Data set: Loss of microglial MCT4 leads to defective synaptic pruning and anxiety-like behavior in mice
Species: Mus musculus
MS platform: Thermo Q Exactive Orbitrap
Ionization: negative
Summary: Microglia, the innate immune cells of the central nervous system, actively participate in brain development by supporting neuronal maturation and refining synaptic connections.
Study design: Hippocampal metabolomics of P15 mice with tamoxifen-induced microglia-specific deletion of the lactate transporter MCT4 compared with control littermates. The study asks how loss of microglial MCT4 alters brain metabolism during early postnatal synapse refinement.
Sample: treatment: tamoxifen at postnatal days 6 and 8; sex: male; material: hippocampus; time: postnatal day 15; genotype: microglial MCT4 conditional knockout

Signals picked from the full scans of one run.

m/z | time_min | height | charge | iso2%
221.112 | 1.86 | 5.3e4 | - | -
162.933 | 1.86 | 4.0e4 | - | -
209.102 | 1.86 | 4.0e4 | - | -
178.965 | 1.86 | 3.1e4 | - | -
137.939 | 1.86 | 2.9e4 | - | -
544.267 | 1.86 | 2.4e4 | - | -
132.866 | 1.86 | 2.3e4 | - | -
127.896 | 1.86 | 2.3e4 | - | -
224.953 | 1.86 | 2.1e4 | - | -
211.928 | 1.86 | 1.6e4 | - | -
134.864 | 1.86 | 1.5e4 | - | -
309.170 | 1.86 | 1.3e4 | - | -
153.923 | 1.86 | 1.2e4 | - | -
298.120 | 1.86 | 1.1e4 | - | -
244.137 | 1.86 | 1.0e4 | - | -
170.027 | 1.86 | 1.0e4 | - | -
194.923 | 1.86 | 9.9e3 | - | -
213.014 | 1.86 | 9.3e3 | - | -
232.869 | 1.86 | 8.8e3 | - | -
159.065 | 1.86 | 8.5e3 | - | -
90.922 | 1.86 | 8.1e3 | - | -
241.039 | 1.86 | 7.2e3 | - | -
313.114 | 1.87 | 4.8e4 | - | -
283.191 | 1.87 | 3.2e4 | - | -
257.176 | 1.87 | 1.8e4 | - | -
182.988 | 1.87 | 1.2e4 | - | -
229.930 | 1.87 | 1.1e4 | - | -
329.233 | 1.87 | 1.0e4 | - | -
323.168 | 1.88 | 3.4e4 | - | -
148.918 | 1.88 | 9.4e3 | - | -
131.070 | 1.88 | 8.2e3 | - | -
279.163 | 1.89 | 7.8e4 | - | -
183.010 | 1.89 | 4.0e4 | - | -
436.283 | 1.89 | 1.8e4 | - | -
211.127 | 1.89 | 1.2e4 | - | -
455.142 | 1.89 | 1.1e4 | - | -
219.087 | 1.89 | 9.5e3 | - | -
163.839 | 1.89 | 6.2e3 | - | -
138.018 | 1.89 | 8.3e4 | - | -
151.039 | 1.89 | 5.5e4 | - | -
215.165 | 1.89 | 2.1e4 | - | -
147.945 | 1.89 | 2.0e4 | - | -
343.212 | 1.89 | 1.6e4 | - | -
268.192 | 1.89 | 1.4e4 | - | -
205.107 | 1.89 | 9.3e3 | - | -
597.304 | 1.90 | 5.8e4 | - | -
208.105 | 1.90 | 4.4e4 | - | -
119.034 | 1.90 | 3.8e4 | - | -
337.184 | 1.90 | 2.8e4 | - | -
135.970 | 1.90 | 2.3e4 | - | -
522.283 | 1.90 | 2.2e4 | - | -
105.959 | 1.90 | 1.9e4 | - | -
155.106 | 1.90 | 1.2e4 | - | -
305.032 | 1.90 | 1.0e4 | - | -
273.075 | 1.90 | 1.0e4 | - | -
108.922 | 1.90 | 9.0e3 | - | -
103.955 | 1.90 | 8.3e3 | - | -
359.171 | 1.90 | 7.6e3 | - | -
244.982 | 1.90 | 6.3e3 | - | -
212.834 | 1.90 | 6.0e3 | - | -
136.862 | 1.90 | 5.9e3 | - | -
295.086 | 1.91 | 8.6e4 | - | -
291.160 | 1.91 | 1.9e4 | - | -
462.299 | 1.91 | 1.9e4 | - | -
787.597 | 1.91 | 1.8e4 | - | -
371.083 | 1.91 | 1.7e4 | - | -
393.171 | 1.91 | 1.7e4 | - | -
238.097 | 1.91 | 1.6e4 | - | -
267.109 | 1.91 | 1.4e4 | - | -
251.112 | 1.91 | 1.3e4 | - | -
391.288 | 1.91 | 1.2e4 | - | -
296.085 | 1.91 | 9.4e3 | - | -
211.133 | 1.91 | 9.1e3 | - | -
284.103 | 1.91 | 8.2e3 | - | -
778.551 | 1.91 | 8.0e3 | - | -
121.998 | 1.91 | 7.6e3 | - | -
99.007 | 1.91 | 6.8e3 | - | -
355.089 | 1.91 | 5.8e3 | - | -
129.018 | 1.91 | 5.8e3 | - | -
225.113 | 1.91 | 5.5e3 | - | -
150.001 | 1.92 | 9.8e4 | - | -
213.149 | 1.92 | 2.2e4 | - | -
818.590 | 1.92 | 1.8e4 | 1 | -
803.564 | 1.92 | 1.3e4 | - | -
828.570 | 1.92 | 1.2e4 | - | -
358.123 | 1.92 | 9.8e3 | - | -
764.548 | 1.92 | 8.4e3 | - | -
878.589 | 1.92 | 7.7e3 | - | -
214.832 | 1.92 | 6.6e3 | - | -
708.347 | 1.92 | 2.2e4 | 3 | -
307.194 | 1.93 | 4.5e4 | - | -
473.282 | 1.94 | 2.5e4 | - | -
152.034 | 1.94 | 1.5e4 | - | -
269.175 | 1.94 | 6.0e3 | - | -
333.210 | 1.94 | 5.7e3 | - | -
403.196 | 1.94 | 4.9e3 | - | -
790.562 | 1.95 | 8.8e4 | 1 | 14
321.210 | 1.95 | 6.1e4 | - | -
816.576 | 1.95 | 3.9e4 | - | -
852.575 | 1.95 | 2.6e4 | 1 | -
417.211 | 1.95 | 2.2e4 | - | -
524.299 | 1.95 | 2.1e4 | - | -
367.160 | 1.95 | 1.9e4 | - | -
430.181 | 1.95 | 1.5e4 | - | -
804.573 | 1.95 | 1.0e4 | - | -
375.166 | 1.95 | 9.0e3 | - | -
447.172 | 1.95 | 8.7e3 | - | -
305.178 | 1.95 | 7.8e3 | - | -
478.293 | 1.95 | 5.5e3 | - | -
312.117 | 1.95 | 5.2e3 | - | -
500.278 | 1.95 | 5.2e3 | - | -
359.119 | 1.95 | 5.0e3 | - | -
255.087 | 1.95 | 4.6e3 | - | -
345.155 | 1.95 | 3.6e3 | - | -
916.470 | 1.96 | 6.9e4 | 2 | -
776.545 | 1.96 | 5.2e4 | 1 | -
866.590 | 1.96 | 4.5e4 | 1 | 18
832.513 | 1.96 | 1.1e4 | 1 | -
844.606 | 1.96 | 9.9e3 | - | -
773.581 | 1.96 | 8.4e3 | - | -
568.361 | 1.96 | 6.2e3 | - | -
285.207 | 1.96 | 5.3e3 | - | -
876.575 | 1.96 | 4.2e3 | - | -
480.309 | 1.96 | 3.1e3 | - | -
826.560 | 1.97 | 6.3e4 | 1 | -
282.207 | 1.97 | 5.5e4 | 1 | -
864.576 | 1.97 | 4.3e4 | 1 | -
834.529 | 1.97 | 4.2e4 | 1 | 21
850.560 | 1.97 | 2.5e4 | 1 | -
802.560 | 1.97 | 2.2e4 | - | -
878.497 | 1.97 | 1.4e4 | - | -
883.532 | 1.97 | 1.4e4 | - | -
608.320 | 1.97 | 1.1e4 | - | -
582.378 | 1.97 | 9.9e3 | - | -
890.591 | 1.97 | 9.8e3 | - | -
892.606 | 1.97 | 9.2e3 | 1 | -
271.191 | 1.97 | 9.1e3 | - | -
810.529 | 1.97 | 9.0e3 | 1 | -
838.560 | 1.97 | 7.9e3 | 1 | -
489.146 | 1.97 | 7.2e3 | - | -
229.180 | 1.97 | 6.4e3 | - | -
191.107 | 1.97 | 5.3e3 | - | -
786.530 | 1.97 | 5.1e3 | - | -
257.103 | 1.97 | 4.6e3 | - | -
341.091 | 1.97 | 4.3e3 | - | -
93.399 | 1.97 | 4.0e3 | - | -
343.107 | 1.97 | 4.0e3 | - | -
425.129 | 1.97 | 3.9e3 | - | -
716.522 | 1.97 | 3.7e3 | - | -
804.612 | 1.97 | 3.5e3 | - | -
199.097 | 1.97 | 3.5e3 | - | -
259.118 | 1.97 | 3.4e3 | - | -
357.122 | 1.98 | 5.8e4 | - | -
371.138 | 1.98 | 5.5e4 | - | -
429.180 | 1.98 | 5.2e4 | - | -
221.103 | 1.98 | 5.2e4 | - | -
411.169 | 1.98 | 4.0e4 | 1 | -
446.170 | 1.98 | 3.3e4 | - | -
329.288 | 1.98 | 3.2e4 | - | -
311.117 | 1.98 | 2.9e4 | - | -
817.579 | 1.98 | 2.0e4 | - | -
281.124 | 1.98 | 1.3e4 | - | -
503.108 | 1.98 | 9.6e3 | - | -
503.162 | 1.98 | 9.4e3 | - | -
524.278 | 1.98 | 9.2e3 | - | -
419.283 | 1.98 | 9.2e3 | - | -
357.246 | 1.98 | 8.2e3 | - | -
384.176 | 1.98 | 7.6e3 | - | -
437.267 | 1.98 | 7.5e3 | - | -
355.107 | 1.98 | 6.6e3 | - | -
253.217 | 1.98 | 6.4e3 | - | -
854.497 | 1.98 | 6.4e3 | - | -
343.267 | 1.98 | 6.1e3 | - | -
279.091 | 1.98 | 6.0e3 | - | -
409.263 | 1.98 | 5.8e3 | - | -
445.192 | 1.98 | 5.7e3 | - | -
375.273 | 1.98 | 4.7e3 | - | -
161.912 | 1.98 | 4.4e3 | - | -
375.258 | 1.98 | 4.4e3 | - | -
805.578 | 1.98 | 4.1e3 | - | -
427.200 | 1.98 | 3.7e3 | - | -
528.309 | 1.98 | 3.5e3 | - | -
331.140 | 1.98 | 3.5e3 | - | -
251.165 | 1.98 | 9.4e3 | - | -
299.186 | 1.98 | 9.3e3 | - | -
435.278 | 1.98 | 6.3e3 | - | -
554.346 | 1.99 | 5.3e4 | 1 | -
405.268 | 1.99 | 4.6e4 | - | -
540.330 | 1.99 | 2.9e4 | 1 | -
837.545 | 1.99 | 4.3e3 | - | -
829.576 | 1.99 | 4.2e3 | - | -
125.899 | 2.00 | 1.3e4 | - | -
879.501 | 2.00 | 9.5e3 | - | -
882.529 | 2.01 | 2.3e4 | - | -
372.139 | 2.01 | 9.9e3 | - | -
403.252 | 2.01 | 4.6e3 | - | -
153.091 | 2.01 | 4.5e3 | - | -
856.509 | 2.01 | 4.3e3 | - | -
891.594 | 2.01 | 3.6e3 | - | -
443.195 | 2.02 | 4.0e4 | 1 | -
383.175 | 2.02 | 3.1e4 | - | -
611.403 | 2.02 | 6.4e3 | - | -
285.065 | 2.02 | 6.0e3 | - | -
884.538 | 2.02 | 6.0e3 | 1 | -
373.134 | 2.02 | 5.9e3 | - | -
816.532 | 2.02 | 5.4e3 | - | -
421.263 | 2.02 | 5.0e3 | - | -
353.208 | 2.02 | 4.9e3 | - | -
552.273 | 2.02 | 4.7e3 | - | -
359.262 | 2.02 | 4.7e3 | - | -
375.259 | 2.02 | 4.0e3 | - | -
368.163 | 2.02 | 4.0e3 | - | -
521.119 | 2.02 | 3.9e3 | - | -
504.163 | 2.02 | 3.2e3 | - | -
115.002 | 2.02 | 2.8e3 | - | -
365.242 | 2.02 | 2.7e3 | - | -
241.181 | 2.03 | 9.4e3 | - | -
339.217 | 2.03 | 8.8e3 | - | -
417.267 | 2.03 | 8.1e3 | - | -
243.196 | 2.03 | 4.9e3 | - | -
296.223 | 2.03 | 4.8e3 | - | -
406.307 | 2.03 | 4.8e3 | - | -
222.102 | 2.03 | 4.6e3 | - | -
273.134 | 2.03 | 2.7e3 | - | -
169.122 | 2.04 | 6.7e3 | - | -
339.236 | 2.04 | 3.0e3 | - | -
279.196 | 2.06 | 4.1e4 | - | -
580.361 | 2.06 | 1.2e4 | 1 | -
311.223 | 2.06 | 5.1e3 | - | -
762.507 | 2.07 | 4.2e4 | - | -
788.522 | 2.07 | 3.7e4 | 1 | -
765.524 | 2.07 | 1.5e4 | - | -
739.511 | 2.07 | 1.0e4 | - | -
473.218 | 2.08 | 5.4e4 | 1 | -
459.202 | 2.08 | 1.4e4 | - | -
255.196 | 2.08 | 7.2e3 | - | -
855.502 | 2.08 | 6.8e3 | - | -
211.133 | 2.09 | 2.9e4 | - | -
612.384 | 2.09 | 3.0e3 | - | -
531.247 | 2.09 | 2.8e3 | - | -
764.521 | 2.09 | 3.2e4 | - | -
738.508 | 2.09 | 2.5e4 | - | -
763.510 | 2.09 | 2.3e4 | - | -
881.518 | 2.09 | 1.0e4 | - | -
313.238 | 2.09 | 7.2e3 | - | -
724.527 | 2.09 | 3.1e3 | - | -
819.519 | 2.10 | 9.6e3 | - | -
375.273 | 2.10 | 4.8e3 | - | -
740.517 | 2.10 | 4.3e3 | - | -
419.151 | 2.11 | 3.6e4 | 1 | 50
381.196 | 2.11 | 9.5e3 | - | -
100.002 | 2.11 | 4.9e3 | - | -
439.183 | 2.11 | 4.7e3 | - | -
308.198 | 2.11 | 3.8e3 | - | -
152.045 | 2.11 | 3.8e3 | - | -
90.008 | 2.12 | 8.9e4 | - | -
92.024 | 2.12 | 7.4e4 | - | -
93.008 | 2.12 | 6.0e4 | - | -
120.019 | 2.12 | 5.7e4 | - | -
99.018 | 2.12 | 5.4e4 | - | -
108.019 | 2.12 | 5.2e4 | - | -
118.003 | 2.12 | 3.7e4 | - | -
69.008 | 2.12 | 3.6e4 | - | -
97.003 | 2.12 | 2.9e4 | - | -
116.024 | 2.12 | 2.8e4 | - | -
94.003 | 2.12 | 2.8e4 | - | -
80.000 | 2.12 | 2.6e4 | - | -
107.024 | 2.12 | 2.4e4 | - | -
104.024 | 2.12 | 2.1e4 | - | -
65.013 | 2.12 | 2.1e4 | - | -
117.019 | 2.12 | 2.1e4 | - | -
95.024 | 2.12 | 2.0e4 | - | -
68.013 | 2.12 | 2.0e4 | - | -
66.008 | 2.12 | 1.9e4 | - | -
121.998 | 2.12 | 1.8e4 | - | -
161.046 | 2.12 | 1.7e4 | - | -
111.018 | 2.12 | 1.4e4 | - | -
102.008 | 2.12 | 1.4e4 | - | -
65.997 | 2.12 | 1.4e4 | - | -
138.030 | 2.12 | 1.3e4 | - | -
107.011 | 2.12 | 1.2e4 | - | -
96.008 | 2.12 | 1.1e4 | - | -
103.016 | 2.12 | 1.0e4 | - | -
75.007 | 2.12 | 8.4e3 | - | -
72.992 | 2.12 | 7.7e3 | - | -
158.035 | 2.12 | 7.2e3 | - | -
99.990 | 2.12 | 6.9e3 | - | -
131.011 | 2.12 | 6.1e3 | - | -
109.998 | 2.12 | 4.7e3 | - | -
84.019 | 2.12 | 4.7e3 | - | -
468.233 | 2.12 | 4.0e3 | - | -
128.009 | 2.12 | 3.8e3 | - | -
448.167 | 2.12 | 3.3e3 | - | -
770.512 | 2.12 | 3.0e3 | - | -
100.998 | 2.13 | 8.0e4 | - | -
130.040 | 2.13 | 4.6e4 | - | -
147.030 | 2.13 | 4.3e4 | - | -
141.019 | 2.13 | 2.9e4 | - | -
119.024 | 2.13 | 1.6e4 | - | -
128.011 | 2.13 | 8.8e3 | - | -
176.057 | 2.13 | 2.8e3 | - | -
405.304 | 2.14 | 2.2e4 | - | -
368.217 | 2.14 | 7.4e3 | - | -
455.267 | 2.14 | 6.8e3 | - | -
275.054 | 2.14 | 4.4e3 | - | -
537.383 | 2.14 | 4.4e3 | - | -
795.517 | 2.14 | 4.2e3 | - | -
397.254 | 2.14 | 3.1e3 | - | -
780.518 | 2.14 | 2.8e3 | - | -
375.313 | 2.15 | 4.3e3 | - | -
341.174 | 2.16 | 3.7e4 | 1 | -
375.260 | 2.16 | 3.7e3 | - | -
893.609 | 2.16 | 3.3e3 | - | -
407.265 | 2.17 | 7.0e4 | - | -
403.288 | 2.17 | 4.6e4 | - | -
121.028 | 2.17 | 1.7e4 | - | -
295.228 | 2.17 | 1.7e4 | - | -
271.228 | 2.17 | 1.4e4 | - | -
319.227 | 2.17 | 1.3e4 | - | -
421.299 | 2.17 | 7.5e3 | - | -
816.531 | 2.17 | 4.3e3 | - | -
362.282 | 2.17 | 4.1e3 | - | -
424.273 | 2.17 | 3.0e3 | - | -
367.224 | 2.18 | 8.7e3 | - | -
790.531 | 2.18 | 6.0e3 | - | -
405.285 | 2.18 | 3.2e3 | - | -
269.212 | 2.19 | 1.1e4 | - | -
128.011 | 2.19 | 1.0e4 | - | -
521.390 | 2.19 | 4.5e3 | - | -
413.166 | 2.19 | 3.0e3 | - | -
786.508 | 2.20 | 1.0e4 | 1 | -
197.154 | 2.20 | 9.4e3 | - | -
106.036 | 2.20 | 6.2e3 | - | -
545.263 | 2.20 | 5.7e3 | - | -
393.286 | 2.20 | 4.0e3 | - | -
779.516 | 2.20 | 3.9e3 | - | -
99.018 | 2.21 | 1.0e5 | - | -
122.035 | 2.21 | 9.1e4 | - | -
147.030 | 2.21 | 7.3e4 | - | -
118.003 | 2.21 | 6.2e4 | - | -
97.003 | 2.21 | 5.3e4 | - | -
116.024 | 2.21 | 5.2e4 | - | -
69.008 | 2.21 | 5.2e4 | - | -
94.003 | 2.21 | 4.7e4 | - | -
80.000 | 2.21 | 4.1e4 | - | -
104.024 | 2.21 | 3.6e4 | - | -
65.013 | 2.21 | 3.5e4 | - | -
66.008 | 2.21 | 3.2e4 | - | -
109.003 | 2.21 | 2.8e4 | - | -
95.024 | 2.21 | 2.7e4 | - | -
123.030 | 2.21 | 2.5e4 | - | -
121.998 | 2.21 | 2.5e4 | - | -
133.014 | 2.21 | 2.4e4 | - | -
107.011 | 2.21 | 2.4e4 | - | -
65.997 | 2.21 | 2.4e4 | - | -
102.008 | 2.21 | 2.3e4 | - | -
82.039 | 2.21 | 2.2e4 | - | -
163.025 | 2.21 | 2.1e4 | - | -
111.018 | 2.21 | 2.1e4 | - | -
133.998 | 2.21 | 1.9e4 | - | -
96.008 | 2.21 | 1.9e4 | - | -
138.030 | 2.21 | 1.9e4 | - | -
98.023 | 2.21 | 1.7e4 | - | -
121.014 | 2.21 | 1.6e4 | - | -
174.041 | 2.21 | 1.5e4 | - | -
99.990 | 2.21 | 1.5e4 | - | -
98.034 | 2.21 | 1.5e4 | - | -
100.014 | 2.21 | 1.3e4 | - | -
115.013 | 2.21 | 1.3e4 | - | -
75.007 | 2.21 | 1.3e4 | - | -
172.025 | 2.21 | 1.1e4 | - | -
151.025 | 2.21 | 1.1e4 | - | -
175.061 | 2.21 | 1.1e4 | - | -
85.003 | 2.21 | 1.1e4 | - | -
98.011 | 2.21 | 1.0e4 | - | -
82.016 | 2.21 | 1.0e4 | - | -
109.998 | 2.21 | 9.9e3 | - | -
188.057 | 2.21 | 9.5e3 | - | -
140.009 | 2.21 | 9.4e3 | - | -
96.019 | 2.21 | 9.0e3 | - | -
125.034 | 2.21 | 8.9e3 | - | -
162.041 | 2.21 | 8.8e3 | - | -
79.016 | 2.21 | 8.8e3 | - | -
126.029 | 2.21 | 8.6e3 | - | -
137.045 | 2.21 | 8.1e3 | - | -
137.034 | 2.21 | 8.1e3 | - | -
139.025 | 2.21 | 7.7e3 | - | -
177.041 | 2.21 | 7.6e3 | - | -
183.030 | 2.21 | 7.4e3 | - | -
100.002 | 2.21 | 6.9e3 | - | -
146.023 | 2.21 | 6.1e3 | - | -
105.008 | 2.21 | 5.5e3 | - | -
128.024 | 2.21 | 5.0e3 | - | -
121.059 | 2.21 | 4.2e3 | - | -
117.019 | 2.22 | 4.5e4 | - | -
159.030 | 2.22 | 3.7e4 | - | -
132.019 | 2.22 | 3.6e4 | - | -
161.046 | 2.22 | 2.4e4 | - | -
136.014 | 2.22 | 2.2e4 | - | -
170.046 | 2.22 | 1.9e4 | - | -
